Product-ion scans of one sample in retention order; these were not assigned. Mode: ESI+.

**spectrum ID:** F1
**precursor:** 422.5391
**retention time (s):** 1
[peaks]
* 98.976 : 11.9
* 112.992 : 15.3
* 131.000 : 100.0
* 149.012 : 32.8

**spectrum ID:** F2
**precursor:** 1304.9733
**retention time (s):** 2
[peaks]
* 683.956 : 18.8
* 685.946 : 9.1
* 701.960 : 100.0
* 702.966 : 15.2
* 703.960 : 42.1
* 704.964 : 3.9
* 705.969 : 2.6
* 711.956 : 14.5
* 713.963 : 7.4
* 1304.968 : 19.5

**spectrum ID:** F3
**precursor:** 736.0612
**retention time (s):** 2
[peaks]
* 115.037 : 11.4
* 131.002 : 17.5
* 149.012 : 8.5
* 167.024 : 5.6
* 377.017 : 8.7
* 602.023 : 2.7
* 622.029 : 36.0
* 623.030 : 5.3
* 644.009 : 100.0
* 645.009 : 14.5

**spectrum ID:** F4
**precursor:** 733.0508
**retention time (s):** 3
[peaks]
* 115.035 : 14.7
* 131.001 : 21.7
* 149.012 : 9.7
* 167.021 : 4.2
* 377.020 : 13.1
* 602.032 : 4.8
* 622.029 : 35.4
* 623.027 : 6.3
* 644.010 : 100.0
* 645.013 : 9.3

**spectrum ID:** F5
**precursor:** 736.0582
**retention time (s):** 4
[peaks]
* 115.037 : 14.2
* 131.002 : 26.4
* 149.012 : 12.3
* 377.017 : 7.4
* 602.018 : 7.4
* 622.030 : 32.0
* 623.032 : 6.9
* 644.011 : 100.0
* 645.014 : 15.8
* 646.011 : 2.5

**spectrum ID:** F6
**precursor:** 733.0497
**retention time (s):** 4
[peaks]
* 112.992 : 2.6
* 115.037 : 11.1
* 131.001 : 12.1
* 149.013 : 7.5
* 377.018 : 16.1
* 602.023 : 3.5
* 622.030 : 45.8
* 623.035 : 6.9
* 644.010 : 100.0
* 645.010 : 9.3

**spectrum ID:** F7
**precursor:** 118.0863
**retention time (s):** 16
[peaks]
* 58.066 : 11.7
* 96.067 : 4.7
* 109.075 : 11.4
* 118.086 : 100.0

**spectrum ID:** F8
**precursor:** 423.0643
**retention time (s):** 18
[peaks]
* 80.948 : 4.1
* 185.043 : 9.9
* 203.053 : 23.1
* 245.021 : 1.9
* 245.067 : 1.6
* 267.045 : 1.7
* 365.051 : 1.6
* 365.105 : 100.0
* 366.109 : 13.1
* 367.111 : 3.1

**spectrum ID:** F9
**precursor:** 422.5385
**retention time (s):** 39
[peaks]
* 82.982 : 14.8
* 131.001 : 100.0
* 149.011 : 27.6
* 167.024 : 17.0
* 210.047 : 11.8
* 295.000 : 15.6
* 331.953 : 12.7

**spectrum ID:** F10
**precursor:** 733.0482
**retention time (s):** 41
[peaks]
* 115.036 : 12.7
* 131.002 : 7.5
* 135.005 : 3.4
* 149.013 : 6.5
* 377.013 : 7.4
* 622.031 : 27.6
* 623.029 : 2.2
* 644.009 : 100.0
* 645.011 : 12.2

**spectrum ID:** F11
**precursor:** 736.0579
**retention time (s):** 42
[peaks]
* 115.037 : 9.3
* 131.001 : 12.4
* 149.015 : 9.2
* 167.021 : 4.0
* 377.018 : 7.9
* 602.024 : 5.7
* 622.028 : 31.1
* 623.027 : 3.9
* 644.011 : 100.0
* 645.014 : 20.2

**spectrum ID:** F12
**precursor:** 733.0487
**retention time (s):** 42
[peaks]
* 115.037 : 14.9
* 131.001 : 11.3
* 132.005 : 2.9
* 135.003 : 3.4
* 149.013 : 9.7
* 377.016 : 7.7
* 622.031 : 31.5
* 623.039 : 5.6
* 644.010 : 100.0
* 645.017 : 11.9

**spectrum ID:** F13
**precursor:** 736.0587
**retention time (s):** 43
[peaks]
* 115.036 : 9.6
* 131.001 : 8.7
* 149.013 : 4.2
* 377.014 : 7.5
* 602.023 : 4.4
* 622.031 : 27.3
* 623.036 : 3.8
* 644.011 : 100.0
* 645.010 : 18.6
* 646.010 : 2.1

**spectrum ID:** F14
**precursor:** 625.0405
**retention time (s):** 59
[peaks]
* 393.971 : 2.4
* 413.977 : 1.4
* 455.987 : 1.9
* 475.994 : 2.2
* 477.990 : 4.2
* 540.007 : 11.1
* 541.010 : 1.5
* 558.017 : 3.3
* 622.029 : 100.0
* 623.032 : 17.0

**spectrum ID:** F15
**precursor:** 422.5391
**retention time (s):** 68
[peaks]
* 98.978 : 13.2
* 112.989 : 18.7
* 131.002 : 100.0
* 149.013 : 74.3
* 167.023 : 30.8
* 212.921 : 14.3
* 393.962 : 17.4
* 413.986 : 14.8
* 415.969 : 12.4

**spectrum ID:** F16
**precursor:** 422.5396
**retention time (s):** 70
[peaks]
* 98.975 : 11.8
* 112.993 : 11.9
* 131.001 : 100.0
* 149.012 : 34.0
* 223.047 : 8.1

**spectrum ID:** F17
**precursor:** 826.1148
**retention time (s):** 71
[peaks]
* 135.003 : 3.3
* 188.070 : 38.6
* 203.053 : 16.3
* 205.095 : 12.8
* 206.101 : 3.2
* 249.062 : 3.3
* 622.029 : 100.0
* 623.030 : 18.9
* 624.025 : 3.8
* 644.019 : 7.0

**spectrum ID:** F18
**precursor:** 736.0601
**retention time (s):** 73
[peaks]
* 115.037 : 15.9
* 131.000 : 13.8
* 149.013 : 8.4
* 167.025 : 3.1
* 377.015 : 6.5
* 622.028 : 33.5
* 623.037 : 4.7
* 644.012 : 100.0
* 645.014 : 21.6
* 646.009 : 3.8

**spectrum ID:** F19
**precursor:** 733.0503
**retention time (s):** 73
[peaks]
* 115.037 : 17.0
* 116.985 : 2.8
* 131.001 : 17.2
* 149.012 : 12.9
* 377.018 : 12.5
* 602.022 : 4.6
* 622.030 : 35.9
* 623.028 : 5.5
* 644.009 : 100.0
* 645.016 : 11.5

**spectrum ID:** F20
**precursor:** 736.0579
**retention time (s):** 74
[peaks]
* 115.037 : 6.3
* 131.002 : 16.0
* 149.013 : 8.2
* 377.013 : 7.5
* 539.999 : 2.1
* 602.022 : 5.1
* 622.033 : 25.5
* 623.034 : 6.7
* 644.011 : 100.0
* 645.010 : 16.8

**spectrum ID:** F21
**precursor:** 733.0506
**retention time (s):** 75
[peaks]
* 115.038 : 4.5
* 131.001 : 19.1
* 149.013 : 12.3
* 167.023 : 2.9
* 377.018 : 8.9
* 602.023 : 5.6
* 622.032 : 34.6
* 623.032 : 4.4
* 644.010 : 100.0
* 645.012 : 11.7

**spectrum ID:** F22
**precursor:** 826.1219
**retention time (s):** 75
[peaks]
* 188.071 : 33.7
* 203.054 : 14.9
* 204.059 : 2.3
* 205.096 : 11.9
* 622.030 : 100.0
* 623.028 : 12.3
* 624.042 : 4.1
* 644.020 : 8.5

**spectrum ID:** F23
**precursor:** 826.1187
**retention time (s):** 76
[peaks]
* 188.071 : 24.2
* 203.054 : 32.1
* 205.094 : 15.4
* 622.029 : 100.0
* 623.033 : 18.8
* 624.036 : 4.5
* 644.004 : 13.6
* 644.062 : 5.0
* 645.012 : 7.4

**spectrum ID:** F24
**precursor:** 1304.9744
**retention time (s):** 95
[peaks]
* 683.954 : 14.7
* 685.946 : 10.8
* 701.961 : 100.0
* 702.960 : 25.0
* 703.964 : 27.3
* 711.951 : 19.6
* 713.945 : 4.6
* 1304.975 : 16.1

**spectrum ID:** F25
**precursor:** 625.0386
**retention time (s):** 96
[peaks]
* 393.971 : 2.3
* 413.978 : 1.8
* 415.974 : 1.6
* 455.988 : 1.9
* 475.994 : 2.5
* 477.989 : 4.0
* 540.006 : 10.9
* 558.017 : 3.6
* 622.029 : 100.0
* 623.031 : 16.9

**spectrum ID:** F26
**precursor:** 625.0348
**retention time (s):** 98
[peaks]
* 393.971 : 2.5
* 413.977 : 1.6
* 455.988 : 2.2
* 475.994 : 2.4
* 477.989 : 4.0
* 540.007 : 12.1
* 541.008 : 1.5
* 558.016 : 3.6
* 622.028 : 100.0
* 623.031 : 17.8

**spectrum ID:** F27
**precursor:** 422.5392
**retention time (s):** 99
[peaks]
* 112.992 : 19.6
* 131.002 : 100.0
* 149.012 : 35.2
* 167.025 : 17.9
* 290.927 : 9.5
* 292.917 : 8.9
* 413.970 : 10.0

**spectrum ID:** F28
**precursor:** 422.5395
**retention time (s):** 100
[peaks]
* 90.977 : 9.5
* 98.976 : 23.9
* 112.992 : 31.9
* 131.002 : 100.0
* 149.011 : 59.6
* 167.023 : 8.7
* 267.943 : 11.9
* 287.945 : 11.0
* 377.015 : 10.8
* 393.970 : 20.7

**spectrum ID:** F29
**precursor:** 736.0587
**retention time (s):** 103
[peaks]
* 115.036 : 9.7
* 131.001 : 18.5
* 149.012 : 15.4
* 339.006 : 2.2
* 377.018 : 12.9
* 602.017 : 5.8
* 622.030 : 50.7
* 623.028 : 3.8
* 644.009 : 100.0
* 645.012 : 15.0

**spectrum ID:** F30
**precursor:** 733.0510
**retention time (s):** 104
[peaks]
* 115.036 : 11.5
* 131.002 : 20.9
* 149.013 : 3.8
* 377.018 : 4.4
* 602.023 : 5.5
* 622.031 : 40.1
* 623.031 : 5.3
* 641.000 : 3.2
* 644.012 : 100.0
* 645.016 : 11.2

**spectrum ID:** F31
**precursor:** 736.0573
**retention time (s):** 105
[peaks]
* 115.037 : 11.5
* 131.002 : 17.9
* 149.010 : 6.9
* 167.021 : 3.2
* 377.015 : 8.4
* 602.026 : 5.5
* 622.030 : 42.2
* 623.030 : 7.9
* 644.011 : 100.0
* 645.014 : 13.4

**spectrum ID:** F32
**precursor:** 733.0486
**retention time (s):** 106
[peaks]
* 115.037 : 7.0
* 131.002 : 13.2
* 149.013 : 11.0
* 167.021 : 3.8
* 377.014 : 11.4
* 602.014 : 5.7
* 622.029 : 38.0
* 623.037 : 4.0
* 644.009 : 100.0
* 645.010 : 10.6

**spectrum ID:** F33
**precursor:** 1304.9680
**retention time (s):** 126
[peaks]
* 683.955 : 21.7
* 684.953 : 7.2
* 685.945 : 9.2
* 701.964 : 100.0
* 702.963 : 10.7
* 703.960 : 38.3
* 704.954 : 6.8
* 711.948 : 14.0
* 713.957 : 6.6
* 1304.967 : 22.3

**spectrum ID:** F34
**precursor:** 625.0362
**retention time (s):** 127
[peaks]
* 331.954 : 1.5
* 393.971 : 2.4
* 413.977 : 1.6
* 455.987 : 2.2
* 475.994 : 2.7
* 477.990 : 4.7
* 540.006 : 11.3
* 558.017 : 3.7
* 622.029 : 100.0
* 623.032 : 17.3

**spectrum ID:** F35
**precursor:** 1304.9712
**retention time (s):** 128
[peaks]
* 683.955 : 17.4
* 684.954 : 3.5
* 685.960 : 9.5
* 701.961 : 100.0
* 702.965 : 13.4
* 703.961 : 34.6
* 711.957 : 26.5
* 712.955 : 5.3
* 713.954 : 10.3
* 1304.972 : 15.7

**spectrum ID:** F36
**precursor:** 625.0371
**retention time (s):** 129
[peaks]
* 393.971 : 2.2
* 413.978 : 1.5
* 455.989 : 2.4
* 475.995 : 2.3
* 477.989 : 3.9
* 540.006 : 10.7
* 541.008 : 1.6
* 558.017 : 3.8
* 622.029 : 100.0
* 623.032 : 16.4

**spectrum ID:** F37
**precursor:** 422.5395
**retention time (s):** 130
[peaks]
* 98.975 : 9.6
* 125.992 : 9.3
* 131.002 : 100.0
* 149.011 : 34.7
* 167.021 : 16.1
* 393.973 : 14.9

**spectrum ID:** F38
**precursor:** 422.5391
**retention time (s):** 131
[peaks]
* 98.975 : 10.3
* 112.990 : 10.7
* 131.001 : 100.0
* 149.011 : 54.7
* 413.988 : 11.2

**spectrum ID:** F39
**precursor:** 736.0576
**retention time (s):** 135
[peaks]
* 115.036 : 12.3
* 131.002 : 13.8
* 149.012 : 8.3
* 377.016 : 8.6
* 386.022 : 2.7
* 602.021 : 4.2
* 622.028 : 40.7
* 623.031 : 7.1
* 644.009 : 100.0
* 645.018 : 13.5

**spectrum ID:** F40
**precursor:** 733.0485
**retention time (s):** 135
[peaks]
* 115.036 : 17.3
* 131.001 : 17.8
* 149.013 : 9.5
* 377.014 : 7.7
* 386.024 : 4.0
* 602.023 : 6.3
* 622.032 : 38.6
* 623.034 : 6.2
* 644.011 : 100.0
* 645.012 : 12.0

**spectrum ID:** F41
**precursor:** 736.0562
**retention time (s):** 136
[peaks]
* 115.037 : 8.0
* 131.001 : 14.8
* 149.013 : 7.8
* 167.023 : 4.5
* 377.015 : 7.2
* 602.023 : 4.5
* 622.027 : 28.7
* 623.028 : 5.7
* 644.010 : 100.0
* 645.012 : 12.6

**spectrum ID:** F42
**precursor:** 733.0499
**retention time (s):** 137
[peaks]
* 112.990 : 2.8
* 115.037 : 13.3
* 131.001 : 28.3
* 149.012 : 14.3
* 377.018 : 8.8
* 602.022 : 4.6
* 622.030 : 53.6
* 623.029 : 3.5
* 644.011 : 100.0
* 645.009 : 17.3

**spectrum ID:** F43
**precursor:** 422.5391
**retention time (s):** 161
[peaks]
* 98.978 : 20.1
* 112.991 : 18.2
* 131.002 : 100.0
* 149.012 : 65.1
* 167.018 : 15.0
* 177.051 : 17.6
* 331.959 : 12.0

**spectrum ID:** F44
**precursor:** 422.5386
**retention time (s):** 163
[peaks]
* 98.979 : 12.8
* 112.990 : 28.9
* 131.002 : 100.0
* 149.012 : 83.3
* 167.023 : 13.7
* 177.049 : 24.7
* 284.966 : 14.4
* 309.949 : 11.3

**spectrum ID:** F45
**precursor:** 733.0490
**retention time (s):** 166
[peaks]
* 115.037 : 7.1
* 131.002 : 26.4
* 149.011 : 14.8
* 167.024 : 6.0
* 377.018 : 21.8
* 602.024 : 5.0
* 622.028 : 62.2
* 623.033 : 4.2
* 644.009 : 100.0
* 645.016 : 17.9

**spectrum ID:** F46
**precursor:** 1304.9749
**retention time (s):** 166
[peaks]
* 643.997 : 5.9
* 683.952 : 18.1
* 685.947 : 14.2
* 701.960 : 100.0
* 702.969 : 9.3
* 703.959 : 52.7
* 704.964 : 5.3
* 711.957 : 15.2
* 713.955 : 11.5
* 1304.964 : 22.6

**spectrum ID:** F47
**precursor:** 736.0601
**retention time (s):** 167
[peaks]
* 115.037 : 11.1
* 131.002 : 21.2
* 149.010 : 7.5
* 377.015 : 8.3
* 386.018 : 5.2
* 602.023 : 5.3
* 622.029 : 34.5
* 623.035 : 9.1
* 644.011 : 100.0
* 645.012 : 8.9

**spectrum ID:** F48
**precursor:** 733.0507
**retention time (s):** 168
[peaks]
* 115.037 : 11.3
* 131.002 : 23.9
* 132.003 : 2.8
* 149.012 : 11.2
* 377.016 : 18.6
* 602.016 : 5.1
* 622.027 : 42.6
* 623.033 : 8.6
* 644.010 : 100.0
* 645.009 : 10.3

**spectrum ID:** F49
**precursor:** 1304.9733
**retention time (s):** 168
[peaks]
* 683.949 : 23.4
* 684.950 : 4.1
* 685.942 : 5.1
* 701.958 : 100.0
* 702.963 : 14.4
* 703.959 : 47.2
* 711.959 : 14.8
* 713.949 : 6.3
* 1304.968 : 24.5

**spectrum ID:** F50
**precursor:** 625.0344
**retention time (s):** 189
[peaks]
* 393.972 : 2.3
* 415.972 : 1.4
* 455.987 : 2.1
* 475.994 : 2.5
* 477.990 : 4.3
* 540.006 : 10.7
* 541.010 : 1.5
* 558.017 : 3.5
* 622.029 : 100.0
* 623.032 : 17.1

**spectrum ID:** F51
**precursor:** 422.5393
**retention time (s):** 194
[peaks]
* 98.976 : 17.6
* 100.992 : 9.3
* 112.990 : 8.6
* 113.995 : 8.1
* 131.001 : 100.0
* 132.005 : 8.9
* 149.013 : 30.1
* 153.007 : 9.7
* 167.024 : 14.2
* 331.957 : 6.5

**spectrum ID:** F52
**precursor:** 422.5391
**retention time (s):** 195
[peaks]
* 82.983 : 7.4
* 98.976 : 24.8
* 131.001 : 100.0
* 149.012 : 46.1
* 167.024 : 15.0
* 223.047 : 9.6
* 247.935 : 8.2
* 287.945 : 11.7
* 393.971 : 21.4

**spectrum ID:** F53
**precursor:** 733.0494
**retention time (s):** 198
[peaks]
* 115.035 : 9.8
* 131.002 : 39.3
* 149.012 : 14.7
* 167.023 : 7.1
* 377.020 : 19.1
* 602.016 : 5.8
* 622.029 : 63.0
* 623.030 : 12.2
* 644.010 : 100.0
* 645.019 : 8.3

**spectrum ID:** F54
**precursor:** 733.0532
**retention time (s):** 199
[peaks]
* 115.036 : 7.1
* 131.002 : 29.6
* 149.013 : 12.2
* 167.026 : 6.0
* 211.034 : 13.4
* 377.017 : 8.2
* 602.022 : 6.4
* 622.028 : 60.4
* 644.011 : 100.0
* 645.014 : 12.5

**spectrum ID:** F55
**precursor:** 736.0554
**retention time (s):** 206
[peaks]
* 115.037 : 9.0
* 131.002 : 26.8
* 149.013 : 9.4
* 377.017 : 18.9
* 602.023 : 4.9
* 622.027 : 33.4
* 623.029 : 7.6
* 644.008 : 100.0
* 645.015 : 21.0
* 646.016 : 4.7

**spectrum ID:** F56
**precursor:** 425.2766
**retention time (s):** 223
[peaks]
* 98.974 : 32.8
* 112.991 : 37.9
* 131.002 : 100.0
* 149.012 : 75.0
* 167.021 : 21.3
* 169.132 : 24.5
* 183.146 : 20.3
* 197.129 : 31.5
* 211.145 : 26.3
* 393.975 : 14.3

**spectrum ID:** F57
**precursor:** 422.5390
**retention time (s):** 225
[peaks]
* 82.982 : 7.0
* 98.976 : 16.1
* 112.992 : 19.6
* 131.003 : 100.0
* 140.070 : 6.8
* 149.012 : 28.9
* 167.026 : 8.2
* 197.129 : 8.6
* 331.212 : 5.8
* 373.973 : 6.2

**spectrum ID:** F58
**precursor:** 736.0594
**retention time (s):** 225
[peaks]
* 112.991 : 7.9
* 115.038 : 11.9
* 131.001 : 30.9
* 149.014 : 15.8
* 167.024 : 6.6
* 377.019 : 18.6
* 622.029 : 60.4
* 623.033 : 7.8
* 644.008 : 100.0
* 645.014 : 17.8

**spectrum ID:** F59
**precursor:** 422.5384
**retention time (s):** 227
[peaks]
* 98.975 : 10.5
* 100.992 : 7.0
* 112.991 : 11.0
* 131.002 : 100.0
* 132.007 : 7.7
* 149.013 : 46.9
* 167.025 : 8.9
* 329.953 : 6.4
* 393.973 : 8.4
* 413.980 : 7.9

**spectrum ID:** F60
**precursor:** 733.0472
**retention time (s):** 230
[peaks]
* 115.038 : 6.3
* 131.003 : 31.7
* 149.010 : 16.3
* 377.015 : 20.3
* 386.022 : 9.2
* 602.014 : 7.5
* 622.027 : 85.6
* 623.026 : 14.8
* 644.011 : 100.0
* 645.027 : 7.4

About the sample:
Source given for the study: food metagenome
Acquired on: maXis
Preparation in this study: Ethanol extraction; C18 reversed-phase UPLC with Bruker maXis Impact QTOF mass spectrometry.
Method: C18 RP-UPLC, Bruker maXis Impact QTOF
Material: food
Extract: ethanol
Study: ONR - Human Diet - QTOF
Keywords: food
